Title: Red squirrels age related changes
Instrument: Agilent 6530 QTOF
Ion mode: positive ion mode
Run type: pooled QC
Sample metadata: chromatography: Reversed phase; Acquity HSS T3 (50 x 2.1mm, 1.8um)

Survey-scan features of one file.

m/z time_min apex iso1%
821.610 25.66 5.7e3 -
820.086 25.66 2.9e3 -
816.088 25.66 2.7e3 -
868.559 25.66 2.7e3 -
815.096 25.67 3.4e3 -
396.764 25.68 7.1e3 51
812.088 25.68 5.9e3 -
821.082 25.68 2.7e3 -
813.082 25.68 2.5e3 -
507.364 25.70 5.1e3 -
792.609 25.70 3.8e3 -
339.184 25.71 8.2e3 20
421.774 25.71 4.1e3 57
791.069 25.71 4.0e3 -
421.770 25.72 4.4e3 53
435.785 25.72 2.8e3 -
817.075 25.73 6.2e3 60
816.076 25.73 2.7e3 -
809.085 25.74 6.2e3 46
799.600 25.74 8.5e3 98
435.282 25.74 4.1e3 -
405.789 25.75 8.4e3 21
415.283 25.75 3.2e3 -
801.091 25.75 2.8e3 -
803.099 25.77 3.0e3 47
841.601 25.77 2.7e3 -
787.058 25.77 2.3e3 -
860.613 25.78 1.1e4 -
779.068 25.78 5.7e3 29
768.553 25.78 5.4e3 49
406.291 25.78 4.3e3 42
769.555 25.78 2.6e3 -
811.094 25.79 1.0e4 -
384.765 25.79 7.8e3 60
872.572 25.79 3.7e3 54
819.101 25.80 3.3e3 65
890.543 25.80 3.1e3 58
438.792 25.80 2.8e3 61
850.615 25.80 2.5e3 -
786.604 25.81 1.1e4 52
929.545 25.81 3.2e3 67
425.310 25.83 7.4e3 58
761.646 25.83 4.9e3 56
878.580 25.83 3.8e3 72
434.296 25.83 2.6e3 52
822.627 25.84 1.1e4 51
835.630 25.84 5.8e3 -
776.592 25.84 4.3e3 52
784.599 25.84 4.0e3 -
758.567 25.84 2.5e3 -
139.985 25.84 2.4e3 -
783.613 25.84 3.6e3 -
868.560 25.85 6.7e3 55
844.615 25.85 6.0e3 61
689.520 25.85 4.5e3 55
806.578 25.85 3.2e3 -
906.577 25.85 2.6e3 -
804.576 25.86 2.7e3 -
780.583 25.87 9.0e3 51
820.618 25.88 1.4e4 53
842.602 25.88 8.7e3 53
802.592 25.88 5.4e3 -
665.512 25.88 4.1e3 52
811.093 25.88 3.5e3 -
884.605 25.89 3.8e3 68
863.629 25.89 3.1e3 -
760.612 25.90 4.7e3 -
831.682 25.90 3.0e3 -
144.065 25.90 2.3e3 -
144.972 25.91 2.4e3 -
406.302 25.92 4.7e3 -
645.306 25.92 2.8e3 40
778.573 25.93 9.1e3 55
797.629 25.94 5.5e3 -
872.608 25.94 5.1e3 60
853.681 25.94 3.1e3 -
828.624 25.94 2.6e3 -
850.628 25.95 5.6e3 -
827.631 25.95 5.3e3 -
406.802 25.95 2.7e3 -
188.979 25.95 2.7e3 -
610.540 25.95 2.6e3 42
777.577 25.95 2.4e3 -
848.614 25.96 1.0e4 55
575.503 25.96 2.9e3 51
906.558 25.96 2.7e3 -
826.628 25.97 8.9e3 -
956.556 25.98 2.4e3 -
619.294 26.00 9.7e3 43
834.101 26.00 3.0e3 59
435.784 26.00 2.8e3 56
898.582 26.00 3.4e3 54
438.792 26.02 9.1e3 53
777.599 26.02 2.6e3 -
918.565 26.03 4.9e3 -
849.108 26.03 3.7e3 -
920.565 26.03 2.5e3 76
835.609 26.04 2.6e3 -
185.107 26.04 2.3e3 -
841.623 26.05 2.5e3 -
833.606 26.06 4.0e3 -
665.512 26.08 1.2e4 45
787.618 26.08 3.9e3 -
608.997 26.08 3.3e3 -
419.305 26.08 3.1e3 -
802.628 26.10 1.0e4 52
894.573 26.10 9.3e3 52
825.618 26.10 5.4e3 -
904.597 26.10 4.6e3 62
534.392 26.10 3.1e3 -
822.636 26.11 1.3e4 52
844.618 26.11 9.5e3 64
647.325 26.11 8.0e3 48
955.554 26.11 3.0e3 -
916.560 26.11 2.9e3 65
853.690 26.11 2.6e3 -
804.610 26.11 2.3e3 -
990.546 26.12 3.1e3 -
838.086 26.14 2.4e3 -
780.587 26.15 1.2e4 52
806.642 26.15 6.3e3 58
409.772 26.15 2.8e3 49
832.591 26.15 3.7e3 -
418.795 26.15 3.1e3 -
784.607 26.15 2.3e3 -
820.619 26.16 1.4e4 54
185.988 26.16 3.4e3 -
185.109 26.16 2.8e3 -
864.647 26.17 4.6e3 58
920.735 26.17 2.6e3 45
887.627 26.17 2.5e3 -
128.983 26.17 2.4e3 -
397.771 26.19 2.5e3 57
778.573 26.20 5.5e3 60
619.530 26.20 4.9e3 50
620.529 26.20 2.3e3 -
756.590 26.20 1.3e4 51
594.583 26.20 9.8e3 38
576.572 26.20 5.3e3 50
699.477 26.20 2.4e3 60
770.603 26.21 7.4e3 -
329.242 26.21 6.5e3 49
650.572 26.21 4.0e3 46
657.486 26.21 3.0e3 49
714.452 26.21 2.7e3 59
748.622 26.22 1.1e4 50
664.588 26.23 1.0e4 -
823.645 26.23 2.9e3 -
799.665 26.24 1.3e4 51
691.528 26.24 5.4e3 49
794.604 26.24 5.0e3 53
771.607 26.24 3.9e3 -
144.972 26.24 2.7e3 -
569.368 26.25 8.5e3 40
772.617 26.25 6.2e3 59
784.590 26.26 2.4e3 -
824.618 26.27 1.4e4 54
813.672 26.27 2.9e3 -
834.614 26.27 2.7e3 -
730.575 26.28 1.3e4 49
653.480 26.28 1.1e4 39
752.558 26.28 5.2e3 52
863.632 26.28 3.4e3 -
384.765 26.28 3.4e3 55
832.650 26.29 6.5e3 58
420.793 26.29 4.0e3 62
846.742 26.30 3.8e3 -
841.655 26.30 4.0e3 43
875.769 26.30 2.6e3 -
744.590 26.32 2.4e3 54
847.740 26.33 2.5e3 -
665.511 26.35 2.8e3 58
290.927 26.35 2.5e3 -
853.715 26.37 7.7e3 32
846.745 26.37 3.2e3 -
158.012 26.37 2.4e3 -
128.983 26.38 2.7e3 -
629.512 26.38 2.6e3 58
272.949 26.39 2.5e3 -
182.970 26.40 6.9e3 -
874.782 26.40 3.4e3 -
901.723 26.40 2.9e3 -
689.570 26.40 3.2e3 54
406.795 26.47 5.3e3 55
877.634 26.47 2.8e3 -
846.634 26.48 6.4e3 58
867.615 26.48 4.4e3 -
442.812 26.48 2.7e3 62
882.588 26.49 6.3e3 69
862.629 26.49 6.2e3 66
824.645 26.49 5.8e3 67
871.611 26.49 2.9e3 -
806.603 26.49 2.9e3 57
807.134 26.49 2.3e3 -
868.608 26.50 3.4e3 81
422.299 26.50 2.8e3 -
909.579 26.50 2.7e3 -
872.597 26.50 2.3e3 62
754.571 26.50 7.8e3 45
385.772 26.50 3.9e3 46
